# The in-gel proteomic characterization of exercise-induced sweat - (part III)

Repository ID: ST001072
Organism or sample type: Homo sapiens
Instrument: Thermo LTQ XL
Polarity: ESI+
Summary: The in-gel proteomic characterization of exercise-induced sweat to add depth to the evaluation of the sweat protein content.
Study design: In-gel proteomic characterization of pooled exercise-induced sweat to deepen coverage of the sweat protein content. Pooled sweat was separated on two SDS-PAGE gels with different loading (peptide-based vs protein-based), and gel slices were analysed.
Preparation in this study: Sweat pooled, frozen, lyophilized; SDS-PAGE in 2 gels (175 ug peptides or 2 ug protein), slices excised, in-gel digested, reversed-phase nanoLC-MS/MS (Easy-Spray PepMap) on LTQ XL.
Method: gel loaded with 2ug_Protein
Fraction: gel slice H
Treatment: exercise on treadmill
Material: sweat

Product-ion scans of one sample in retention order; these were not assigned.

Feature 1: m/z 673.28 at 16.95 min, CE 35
m/z intensity
487.42 374
537.10 626
558.72 2441
559.38 10000
577.21 383
578.73 723
613.31 2056
636.25 325
637.42 753
641.52 455
651.00 310
654.52 1332
655.36 1910
656.35 346
657.99 572
662.95 741
664.41 303

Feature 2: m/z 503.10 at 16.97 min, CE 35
m/z intensity
221.12 865
265.08 370
281.04 10000
298.78 836
341.08 927
408.98 745
415.08 2930
484.74 2026
485.63 688
493.54 443
502.77 442

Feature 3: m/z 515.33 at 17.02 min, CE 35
m/z intensity
158.06 925
175.19 4822
208.19 466
214.22 651
225.08 1782
242.14 4858
256.23 508
257.17 6890
271.20 1006
274.27 2271
324.48 624
325.41 432
341.14 2177
367.30 1361
368.40 836
382.27 892
385.24 1384
400.94 435
402.38 584
420.40 472
463.37 684
473.54 535
479.64 771
480.41 4546
481.48 6753
496.88 1492
497.65 3433
498.56 10000

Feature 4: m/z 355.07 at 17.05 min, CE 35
m/z intensity
266.98 10000
284.88 1798
339.08 400

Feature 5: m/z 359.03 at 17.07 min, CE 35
m/z intensity
264.74 601
268.06 925
269.06 2262
270.04 2046
271.10 825
327.10 773
329.32 654
340.99 10000
341.95 693
343.00 362
350.26 338
358.75 768

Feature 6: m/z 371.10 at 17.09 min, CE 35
m/z intensity
282.13 368
283.14 392
352.99 1324
354.61 1519
355.25 10000

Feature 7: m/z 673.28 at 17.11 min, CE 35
m/z intensity
537.09 575
558.88 2460
559.51 10000
575.20 300
578.93 407
579.80 317
613.31 1895
636.96 497
642.75 655
651.30 540
653.58 738
654.51 1572
655.41 2954
656.41 1039
657.61 434
661.36 486
662.77 751
663.60 313

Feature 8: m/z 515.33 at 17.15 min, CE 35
m/z intensity
158.15 948
169.12 393
175.10 4634
208.21 468
214.11 555
225.01 1464
239.19 412
242.10 4043
256.19 397
257.16 6011
271.23 956
274.28 1731
323.28 519
324.36 487
325.35 527
341.16 1862
367.20 1033
368.33 1312
382.37 632
385.07 1260
402.30 764
420.62 621
463.38 691
473.31 518
480.32 4810
481.37 6221
497.32 3440
498.42 10000

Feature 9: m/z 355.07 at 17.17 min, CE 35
m/z intensity
267.00 10000
284.95 1753
339.19 392

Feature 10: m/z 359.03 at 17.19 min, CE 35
m/z intensity
268.04 957
269.07 1720
269.98 3606
271.02 964
286.74 437
288.02 345
327.08 873
329.34 569
340.44 1287
341.09 10000
342.10 456
350.40 967
358.90 789

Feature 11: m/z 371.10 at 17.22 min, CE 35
m/z intensity
146.94 322
282.04 444
283.13 390
352.86 1367
354.36 1174
355.19 10000

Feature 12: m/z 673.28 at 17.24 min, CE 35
m/z intensity
499.21 420
536.85 786
557.74 309
558.86 2654
559.47 10000
576.65 520
577.49 372
578.96 956
613.25 1819
626.77 322
636.70 408
637.44 396
651.22 840
652.73 438
653.93 681
654.72 2053
655.49 2252
658.81 411
660.52 580
663.72 486
664.74 484

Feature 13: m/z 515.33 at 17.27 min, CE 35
m/z intensity
157.13 432
158.11 782
169.08 333
175.16 4429
208.12 518
214.03 782
225.06 1201
242.09 4492
256.35 353
257.19 6064
271.22 991
274.22 1569
324.35 539
325.33 612
341.27 2020
367.25 1148
368.39 911
382.32 587
385.26 1249
402.37 594
420.55 706
463.41 679
473.18 395
480.38 4736
481.49 5659
497.31 3054
498.38 10000
505.68 437

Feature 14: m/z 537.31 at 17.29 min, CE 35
m/z intensity
381.21 2225
477.28 4624
519.41 10000
520.39 448

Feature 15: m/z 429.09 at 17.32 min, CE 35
m/z intensity
318.89 511
341.08 10000
357.74 325
358.77 908
411.04 633

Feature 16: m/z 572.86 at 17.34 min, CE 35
m/z intensity
437.06 3208
445.30 1681
457.98 2793
459.03 9458
476.21 927
477.22 822
478.11 756
479.09 3909
512.35 2134
513.25 712
528.04 878
529.10 4009
530.92 869
532.12 948
536.58 1169
538.86 715
540.47 1128
549.19 739
551.46 950
553.07 1045
554.39 6201
555.18 10000
560.87 932
561.72 884
562.55 1392
563.35 3347
564.14 1593
572.79 1552

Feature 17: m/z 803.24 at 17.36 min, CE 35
m/z intensity
629.31 503
646.53 368
666.39 577
667.09 1296
675.12 389
688.57 2727
689.33 10000
708.59 883
715.14 328
720.44 391
743.00 536
745.81 557
756.81 1175
758.96 364
766.91 770
768.58 451
769.86 677
772.17 1168
774.05 550
775.66 401
776.82 775
784.60 4150
785.62 5220
786.49 485
787.63 3325
790.47 1095
791.63 960
792.63 461

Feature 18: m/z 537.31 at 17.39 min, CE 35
m/z intensity
381.23 2151
476.75 615
477.43 4158
519.37 10000
520.38 462

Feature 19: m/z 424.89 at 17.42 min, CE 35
m/z intensity
158.92 10000
309.97 400
310.89 725
331.01 2942
348.77 430
380.92 469
382.95 327
383.96 522
389.08 395
406.17 1813
407.01 3022
408.16 341
415.60 1152
424.97 302

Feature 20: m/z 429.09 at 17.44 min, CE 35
m/z intensity
319.02 528
341.05 10000
358.72 1020
411.05 759

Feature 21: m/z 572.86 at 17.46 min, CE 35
m/z intensity
358.87 631
359.51 650
437.04 2046
445.22 1364
458.22 4258
459.14 6787
474.56 861
475.91 781
476.79 689
477.98 1065
479.04 3149
496.40 679
512.22 1132
513.33 904
515.46 1049
527.29 1669
529.23 848
537.38 794
540.57 1509
543.30 775
550.93 722
552.94 588
554.66 10000
555.48 3430
556.22 2361
560.29 703
563.46 1925
564.54 1191

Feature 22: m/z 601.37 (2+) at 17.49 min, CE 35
m/z intensity
204.06 1610
317.27 1364
353.26 1700
370.21 1427
374.37 1120
398.21 1904
410.47 1082
427.27 1210
431.36 6265
437.24 1766
455.33 1011
464.90 1438
486.95 3623
506.86 2107
507.95 1155
541.36 3508
557.05 1158
563.80 1111
565.04 4531
566.45 1892
579.39 1131
581.37 1951
582.96 10000
583.75 7246
584.42 1252
585.04 1603
590.20 1166
592.04 3689

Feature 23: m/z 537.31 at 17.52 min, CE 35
m/z intensity
381.32 2126
477.32 4558
519.37 10000
520.39 403

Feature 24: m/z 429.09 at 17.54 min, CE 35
m/z intensity
319.01 503
341.02 10000
358.75 1202
410.98 787

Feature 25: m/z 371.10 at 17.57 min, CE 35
m/z intensity
147.01 315
282.11 385
352.94 966
354.10 320
355.10 10000

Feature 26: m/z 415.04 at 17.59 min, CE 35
m/z intensity
301.00 816
320.90 334
327.02 10000
344.18 345
344.81 866
396.74 747
397.60 341
399.03 426

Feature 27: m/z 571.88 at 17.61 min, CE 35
m/z intensity
436.90 2764
445.34 2238
458.01 2751
459.07 10000
475.98 813
479.11 4514
512.36 1199
513.29 1688
526.58 1257
529.16 1774
530.29 914
531.90 837
534.84 916
536.15 883
537.22 2639
542.29 809
543.40 813
546.85 883
550.40 1743
551.16 1175
553.53 1561
554.61 8667
555.49 7935
557.62 1102
563.05 1008
563.71 2273
564.57 1154
571.55 845

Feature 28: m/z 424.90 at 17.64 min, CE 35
m/z intensity
158.89 10000
310.02 313
311.00 617
330.34 939
330.98 2625
376.74 348
382.80 377
383.84 536
395.86 603
406.15 2001
406.96 4136
408.13 444
414.52 459
415.43 416
416.44 364
424.70 480

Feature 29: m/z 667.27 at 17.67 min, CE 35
m/z intensity
553.37 10000
648.48 627
649.29 743

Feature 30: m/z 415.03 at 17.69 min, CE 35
m/z intensity
300.87 749
327.01 10000
344.75 1160
396.92 798
399.03 529
406.04 345

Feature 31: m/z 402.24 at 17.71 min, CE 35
m/z intensity
157.97 462
175.10 2600
308.05 399
308.98 562
324.30 421
325.35 574
348.20 685
366.34 724
367.27 2139
368.26 539
383.75 2947
384.39 10000
385.31 3623
386.14 3447
387.13 2874
392.97 537

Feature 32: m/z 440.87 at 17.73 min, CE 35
m/z intensity
159.02 2561
305.02 830
326.35 515
327.10 2664
328.01 2145
329.11 417
330.43 629
345.48 756
347.13 2294
347.88 1306
385.06 446
393.00 897
396.04 895
396.98 1434
398.45 1499
399.46 992
400.37 1000
401.12 1010
405.81 1137
411.68 818
414.08 683
421.25 464
422.99 7661
424.03 10000
425.05 4072
432.38 3650
433.08 861
440.64 436

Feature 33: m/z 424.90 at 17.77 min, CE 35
m/z intensity
158.96 10000
310.33 325
310.98 706
330.92 4573
348.95 537
366.67 311
383.90 595
394.87 515
404.70 373
405.37 459
406.25 3064
407.09 3721
408.10 472
415.60 1164
425.17 733

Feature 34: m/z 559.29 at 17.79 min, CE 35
m/z intensity
219.09 388
318.22 371
325.24 396
333.36 309
428.35 349
440.30 1642
444.89 485
464.95 377
479.40 502
499.36 10000
517.36 1121
523.51 558
524.37 370
540.47 836
541.43 1349

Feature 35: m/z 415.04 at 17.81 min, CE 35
m/z intensity
300.87 638
327.04 10000
344.82 1348
396.85 1075
399.21 444

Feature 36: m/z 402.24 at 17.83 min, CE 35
m/z intensity
158.08 457
175.06 2456
307.92 355
308.92 578
324.32 610
325.34 418
348.29 434
354.20 339
366.46 414
367.27 1967
368.31 572
383.73 2700
384.40 10000
385.33 3108
386.08 2751
387.16 2839
392.50 400

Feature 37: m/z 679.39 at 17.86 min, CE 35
m/z intensity
226.23 1985
272.18 876
394.33 1057
463.14 1333
497.48 3521
523.56 748
542.87 705
543.83 695
559.48 729
564.44 783
565.06 5630
582.60 1116
584.79 800
618.96 681
619.62 2328
633.31 1166
642.74 715
643.57 727
645.40 1588
648.96 856
657.13 1298
659.25 2041
660.85 3325
661.63 8413
662.49 10000
663.92 680
667.02 1687
670.48 1215

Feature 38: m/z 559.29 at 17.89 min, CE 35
m/z intensity
219.18 476
226.20 398
303.08 346
325.20 421
333.19 356
428.42 443
440.37 1290
464.84 419
479.40 458
499.39 10000
517.29 1048
523.44 329
524.40 312
539.68 323
540.59 699
541.36 1075
542.27 823

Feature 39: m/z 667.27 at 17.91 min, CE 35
m/z intensity
553.39 10000
648.41 468
649.18 821
650.13 349

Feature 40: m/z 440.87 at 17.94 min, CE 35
m/z intensity
159.05 3840
326.97 1984
327.97 2686
344.85 710
346.89 2512
355.24 1575
371.15 831
373.34 749
381.21 946
382.46 1032
384.44 1429
396.03 801
397.13 1667
398.16 1780
399.91 1787
400.89 941
405.18 850
405.94 943
411.71 1577
412.55 863
421.38 1694
423.07 10000
423.87 7891
424.61 9497
425.51 1084
431.80 1729
432.82 1726
441.19 872

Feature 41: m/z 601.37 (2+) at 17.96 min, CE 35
m/z intensity
204.13 1309
299.07 2134
353.20 1227
356.22 1492
370.26 2289
374.37 1166
398.28 1299
410.02 1390
427.33 2134
431.43 6191
437.52 1140
455.48 1166
473.39 1177
486.95 3552
506.50 1257
507.24 1547
541.37 1187
543.87 942
559.73 1003
565.10 1819
566.64 2739
581.59 1127
582.66 4001
583.52 10000
584.57 1920
590.59 1504
591.69 1355
592.48 2499

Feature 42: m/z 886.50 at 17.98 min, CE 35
m/z intensity
325.41 2058
412.30 1166
513.27 1267
522.92 1211
540.40 1783
558.50 10000
619.53 985
635.34 1445
636.47 1849
653.50 2246
658.51 1294
672.48 3855
722.60 1284
749.81 1155
772.07 3169
772.89 1157
826.56 1271
829.13 1564
834.96 1781
842.57 1517
850.02 1908
851.72 2285
862.98 1456
867.77 2185
868.59 7124
869.50 2998
872.25 1541
873.10 2037

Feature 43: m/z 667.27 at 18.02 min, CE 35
m/z intensity
553.35 10000
648.74 1058
649.55 460

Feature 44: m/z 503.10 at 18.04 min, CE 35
m/z intensity
221.15 703
281.06 10000
298.77 714
341.12 1212
389.07 337
408.93 587
415.05 2788
466.90 383
480.96 308
484.64 1741
485.43 944
493.59 660

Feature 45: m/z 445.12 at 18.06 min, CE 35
m/z intensity
187.28 371
317.23 452
330.57 321
331.26 514
341.03 3057
351.13 645
351.90 318
408.74 348
415.22 306
426.18 422
426.95 3713
428.50 3120
429.18 10000
430.42 302
436.11 838

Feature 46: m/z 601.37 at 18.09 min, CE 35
m/z intensity
186.08 1177
299.18 1868
317.44 1102
353.28 2285
370.21 2251
374.22 1732
398.36 1499
427.17 2795
431.36 7534
437.43 1949
455.22 1453
464.98 1135
471.62 1214
473.32 1036
487.03 4602
506.86 1876
538.27 1479
541.32 1881
564.80 2554
565.58 1569
566.63 2246
581.14 1840
581.98 1229
583.05 10000
583.93 7417
587.00 1003
591.77 2119
592.42 1382

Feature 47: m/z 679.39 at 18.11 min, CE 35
m/z intensity
226.16 1493
394.37 961
463.45 1146
497.43 2084
505.53 657
522.39 911
523.47 1196
542.92 862
564.49 1740
565.13 4956
581.35 934
582.41 1332
585.24 688
619.42 1906
621.96 768
633.36 1099
643.30 842
644.92 1523
645.55 2231
653.58 758
659.43 2455
660.71 2451
661.43 4507
662.42 10000
663.48 1204
664.39 1193
667.34 1836
669.20 1466

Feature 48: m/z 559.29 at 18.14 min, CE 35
m/z intensity
219.08 379
226.07 352
303.25 300
325.25 397
428.31 429
440.29 1423
445.07 417
464.93 376
479.42 443
499.35 10000
517.48 942
524.40 331
539.44 344
540.43 729
541.33 1270
542.32 486

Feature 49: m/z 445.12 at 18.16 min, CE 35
m/z intensity
187.17 713
215.06 378
298.26 417
317.26 480
331.12 579
341.13 2218
351.20 818
351.97 305
357.23 322
358.08 348
426.25 580
426.94 3474
428.44 2349
429.11 10000
435.58 778
436.49 518
444.95 327

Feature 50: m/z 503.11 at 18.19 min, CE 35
m/z intensity
221.13 744
265.07 433
281.04 10000
298.44 1039
341.09 1118
389.17 377
408.95 627
415.05 2350
480.70 407
484.35 1097
485.08 1528
486.23 363
494.08 1015

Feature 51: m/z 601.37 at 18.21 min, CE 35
m/z intensity
204.17 1613
239.15 1189
271.33 1065
298.61 1110
299.28 1462
353.06 2278
356.28 1356
370.18 3665
374.35 1562
398.28 2155
427.40 1873
431.39 6772
455.24 1185
472.25 1223
473.37 1261
487.09 3406
506.76 2166
508.18 1384
541.38 1283
565.13 3440
566.71 1198
581.26 2141
582.54 3704
583.34 10000
584.17 3608
589.10 1482
591.23 1296
592.17 2651
